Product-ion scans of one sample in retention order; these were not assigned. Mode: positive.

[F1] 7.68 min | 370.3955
      Mass  rel. int.
=====================
  370.3948        671
  368.3794        999
  354.3861         10
  353.3902         33
  352.3844        122
  285.0005         11
  158.1296         10
  116.0762         11
   71.0475         11

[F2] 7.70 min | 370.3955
      Mass  rel. int.
=====================
  370.3954        609
  368.3796        999
  353.3868         26
  352.3835        143
  200.1822         16
  130.0953         10
  116.0750         13
  102.0591         22
   88.0403         21
   85.0658         13

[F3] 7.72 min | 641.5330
      Mass  rel. int.
=====================
  641.5342        999
  639.5113         24
  639.4597         41
  639.3968         22
  638.5272         19
  412.3782         17
  411.3507         54
  161.1062         17
  147.0210         18
  121.0726         18

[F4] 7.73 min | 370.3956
      Mass  rel. int.
=====================
  370.3938        500
  368.3804        999
  353.3862         38
  352.3845        105
  172.1447         12
  116.0754         12
  102.0588         44
   88.0406         38
   74.0229         13
   71.0476         11

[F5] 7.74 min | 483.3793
      Mass  rel. int.
=====================
  481.5154        679
  480.5119        999
  228.2146        148
  205.1751        231
  149.1062        310
  127.0101        295
  123.0861        148
  121.0711        198
  109.0698        171
   95.0524        158

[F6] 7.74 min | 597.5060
      Mass  rel. int.
=====================
  597.5063        999
  595.6745         13
  595.6044         13
  595.5035         12
  595.4688         15
  595.3965         12
  594.6818         46
  594.5951         12
  594.2746         21
  312.3166         20

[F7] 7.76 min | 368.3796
      Mass  rel. int.
=====================
  368.3796        999
  366.3599         13
  352.3833        106
  130.0940         11
  116.0754         10
  102.0579         30
   97.0677          9
   95.0505         11
   88.0406         32
   83.0519          9

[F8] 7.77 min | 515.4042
      Mass  rel. int.
=====================
  515.4041        999
  513.3903         33
  512.5057         51
  494.4907         36
  484.3790        160
  483.3760        498
  284.2532         32
  283.2483         97
  256.2479         93
  228.2124         35

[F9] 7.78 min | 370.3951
      Mass  rel. int.
=====================
  370.3948        998
  368.3793        999
  354.3883         16
  353.3831         32
  352.3835        208
  284.9968         11
  102.0569         26
  100.0443         16
   88.0370         15

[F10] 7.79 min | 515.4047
      Mass  rel. int.
=====================
  515.4028        999
  513.5045         28
  512.4991         62
  485.3868         39
  484.3817        186
  483.3760        570
  283.2497         60
  274.2576         20
  256.2449         77
  200.1823         20

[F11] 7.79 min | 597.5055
      Mass  rel. int.
=====================
  597.5046        999
  595.4979         20
  595.4614         19
  595.2625         21
  594.6800         68
  594.6204         18
  594.5690         17
  594.2796         23
  311.2808         25
  283.2461         19

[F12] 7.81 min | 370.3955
      Mass  rel. int.
=====================
  370.3943        912
  368.3789        999
  353.3878         54
  352.3844        210
  130.0910         14
  116.0752         22
  102.0584         47
   95.0500         14
   88.0405         44
   85.0658         22

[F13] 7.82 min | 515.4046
      Mass  rel. int.
=====================
  515.4040        999
  513.5009         46
  513.4174         25
  512.4986         82
  485.3850         22
  484.3806        226
  483.3770        634
  457.3548         27
  283.2495         87
  256.2460         84

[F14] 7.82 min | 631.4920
      Mass  rel. int.
=====================
  631.4914        999
  629.5038         81
  629.3734        888
  628.5476         30
  530.3740         50
  474.3089         87
  428.3574         35
  375.2416         45
  355.0573         54
  319.2123        217

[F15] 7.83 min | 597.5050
      Mass  rel. int.
=====================
  597.5048        999
  595.6093         26
  595.2713         54
  594.6789        113
  594.5881         27
  578.4556         26
  411.3546         27
  340.3456         27
  312.3156         65
  311.2833         69

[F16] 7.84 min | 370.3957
      Mass  rel. int.
=====================
  370.3959        999
  368.3799        845
  353.3847         64
  352.3839        247
  130.0948         13
  116.0737         16
  102.0577         57
   97.0691         14
   88.0406         14
   83.0474         12

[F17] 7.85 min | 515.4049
      Mass  rel. int.
=====================
  515.4029        999
  513.5099         66
  513.4228         49
  512.5007         94
  512.4039         34
  494.4904         35
  484.3778        206
  483.3781        580
  283.2484        185
  256.2493        145

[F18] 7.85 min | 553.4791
      Mass  rel. int.
=====================
  553.4786        999
  551.6266         71
  550.6246        152
  550.3600         11
  385.2885         16
  349.2224         26
  311.2847         14
  296.3188         39
  264.2502         37
  236.2211         16

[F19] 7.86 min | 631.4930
      Mass  rel. int.
=====================
  631.4901        999
  629.5182        119
  629.3718        193
  586.4380         80
  531.3726         79
  530.3804        118
  474.3085         85
  375.2419         45
  320.2130         80
  319.2113        266

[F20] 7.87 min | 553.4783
      Mass  rel. int.
=====================
  553.4789        999
  551.6287         83
  551.3957         15
  551.3584         18
  550.6271        176
  550.3559         23
  515.4069         34
  350.2358         13
  296.3207         46
  264.2564         13

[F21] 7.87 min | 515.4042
      Mass  rel. int.
=====================
  515.4034        999
  513.5075         35
  512.4988         79
  485.3844         29
  484.3812        198
  483.3769        597
  457.3636         26
  284.2521         48
  283.2493        110
  256.2491         80

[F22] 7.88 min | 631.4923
      Mass  rel. int.
=====================
  631.4881        999
  629.5408        167
  629.5120        155
  628.5214         98
  586.4368        186
  531.3703        115
  530.3721        177
  474.3081        248
  418.2458         97
  319.2123        209

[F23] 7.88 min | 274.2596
      Mass  rel. int.
=====================
  274.2601        999
  256.2474        197
  254.2310        121
  230.2337         75
  212.2168         63
  149.0580         53
  147.0532         57
  107.0563         60
  106.0534         88
   88.0406        122

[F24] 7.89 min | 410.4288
      Mass  rel. int.
=====================
  410.4294        999
  341.3488         45
  340.3472        169
  240.2504         12
  175.0883         12
  158.1286         13
  135.0889         12
  107.0530         16
  102.0580         10
   81.0321         14

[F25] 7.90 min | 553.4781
      Mass  rel. int.
=====================
  553.4785        999
  551.6292        118
  551.3595         25
  550.6269        197
  550.4470         16
  550.3612         22
  515.4088         20
  385.2791         15
  296.3196         38
  147.0175         15

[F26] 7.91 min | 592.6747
      Mass  rel. int.
=====================
  592.6748        999
  590.5182         34
  590.4787         49
  589.4335         27
  533.2504         29
  429.2416         41
  337.3216         24
  311.2802         22
  177.1394         19
  137.0673         25

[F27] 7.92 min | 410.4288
      Mass  rel. int.
=====================
  410.4287        999
  341.3507         56
  340.3470        174
  163.1234          6
  161.0713          9
  158.1282         14
  157.0772          6
  109.0689          7
  102.0582          7
   88.0405         10

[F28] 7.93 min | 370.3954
      Mass  rel. int.
=====================
  370.3951        899
  368.3795        999
  368.3140         15
  353.3879         37
  352.3831        152
  237.0942         12

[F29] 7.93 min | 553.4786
      Mass  rel. int.
=====================
  553.4783        999
  551.6326        231
  551.3322         47
  550.6259        440
  550.3561         54
  385.2804         36
  355.0562         36
  296.3181         67
  283.2467         34
  109.0697         45

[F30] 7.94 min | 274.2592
      Mass  rel. int.
=====================
  274.2605        999
  257.2509         59
  256.2514        146
  254.2353         92
  224.2197         48

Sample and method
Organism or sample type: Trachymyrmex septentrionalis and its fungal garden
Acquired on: impact HD
This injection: extract: dichloromethane:methanol 2:1; material: fungus garden; latitude and longitude as deposited: 34.92 N, 79.35 W
Title: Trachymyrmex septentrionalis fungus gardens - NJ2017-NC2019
